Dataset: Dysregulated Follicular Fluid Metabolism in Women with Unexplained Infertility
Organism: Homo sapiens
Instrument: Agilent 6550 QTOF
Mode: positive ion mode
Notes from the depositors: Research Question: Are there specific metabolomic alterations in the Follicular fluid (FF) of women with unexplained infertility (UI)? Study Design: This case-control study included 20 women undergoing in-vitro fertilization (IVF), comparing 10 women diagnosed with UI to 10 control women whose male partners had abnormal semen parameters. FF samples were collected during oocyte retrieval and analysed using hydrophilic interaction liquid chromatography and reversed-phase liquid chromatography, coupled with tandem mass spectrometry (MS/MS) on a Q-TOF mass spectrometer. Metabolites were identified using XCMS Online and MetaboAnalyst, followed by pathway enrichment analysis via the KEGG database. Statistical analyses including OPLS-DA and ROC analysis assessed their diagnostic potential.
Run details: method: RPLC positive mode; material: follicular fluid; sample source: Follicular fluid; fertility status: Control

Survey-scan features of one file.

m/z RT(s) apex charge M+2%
345.0198 1082 5.2e2 - -
216.0588 1082 4.9e2 - -
378.8849 1082 4.4e2 - -
193.9264 1082 3.0e2 - -
114.0623 1088 1.2e3 - -
139.0345 1088 1.0e3 - -
183.0050 1088 3.6e2 - -
313.2689 1088 3.4e2 - -
201.0704 1089 1.1e3 - -
120.0798 1089 9.5e2 - -
165.0162 1089 6.7e2 - -
166.0492 1089 6.0e2 - -
297.9972 1089 5.3e2 - -
122.0230 1089 4.2e2 - -
197.0723 1089 3.3e2 - -
165.0517 1090 9.1e2 - -
143.9568 1090 4.1e2 - -
187.1045 1090 3.6e2 - -
360.8644 1090 2.9e2 - -
192.0126 1093 1.2e3 - -
192.0279 1093 1.2e3 - -
253.0070 1093 8.2e2 - -
215.0866 1093 8.2e2 - -
154.0837 1093 6.7e2 - -
241.0054 1093 5.8e2 - -
167.0654 1093 5.7e2 - -
392.9478 1093 5.7e2 - -
179.1391 1093 3.9e2 - -
200.0864 1095 5.2e2 - -
150.9829 1095 3.9e2 - -
202.0776 1095 3.4e2 - -
131.0478 1095 3.3e2 - -
230.0956 1098 3.5e2 - -
428.9166 1098 3.1e2 - -
173.0092 1100 1.0e3 - -
370.8759 1100 5.3e2 - -
150.0883 1100 4.7e2 - -
199.9745 1100 3.7e2 - -
116.9714 1100 3.5e2 - -
177.9342 1100 3.3e2 - -
109.0391 1101 1.8e3 - -
189.0177 1101 1.3e3 - -
221.1492 1101 4.7e2 - -
119.8931 1101 3.7e2 - -
123.0169 1101 3.6e2 - -
156.0090 1102 8.3e2 - -
383.3252 1102 3.9e2 - -
362.8603 1102 3.9e2 - -
280.2591 1102 2.9e2 - -
120.0487 1105 1.3e3 - -
192.0182 1105 9.3e2 - -
199.0806 1105 9.3e2 - -
153.0632 1105 7.3e2 - -
138.0228 1105 5.9e2 - -
101.9929 1105 4.7e2 - -
255.1035 1105 4.1e2 - -
219.0212 1105 4.0e2 - -
227.1960 1105 3.7e2 - -
146.9765 1105 3.6e2 - -
262.9264 1110 7.8e2 - -
190.0434 1110 4.8e2 - -
204.8854 1110 4.3e2 - -
134.0573 1110 3.8e2 - -
129.5511 1110 3.6e2 - -
142.0484 1113 9.5e2 - -
360.6979 1113 5.1e2 - -
187.1422 1113 4.6e2 - -
242.9193 1113 4.0e2 - -
163.1089 1113 3.5e2 - -
133.9830 1114 1.1e3 - -
136.0369 1114 6.0e2 - -
214.0724 1114 5.2e2 - -
180.9873 1114 5.1e2 - -
138.9611 1114 4.9e2 - -
197.1135 1114 4.9e2 - -
155.0692 1114 4.9e2 - -
368.7123 1114 4.7e2 - -
370.8778 1114 4.1e2 - -
206.0984 1114 4.0e2 - -
300.8279 1114 3.9e2 - -
302.9556 1114 3.8e2 - -
320.8950 1117 7.4e2 - -
170.0455 1117 5.3e2 - -
268.1005 1117 5.3e2 - -
242.8692 1117 4.7e2 - -
149.9971 1117 4.4e2 - -
259.1114 1117 4.3e2 - -
140.9604 1117 4.3e2 - -
133.9692 1121 1.7e3 - -
147.0507 1121 1.4e3 - -
120.0507 1121 1.3e3 - -
119.5486 1121 7.7e2 - -
231.0500 1121 7.1e2 - -
236.0670 1121 5.2e2 - -
358.8704 1121 5.1e2 - -
161.0101 1121 4.9e2 - -
139.0154 1121 4.6e2 - -
345.0196 1121 3.9e2 - -
317.9627 1121 3.9e2 - -
170.0226 1121 3.2e2 - -
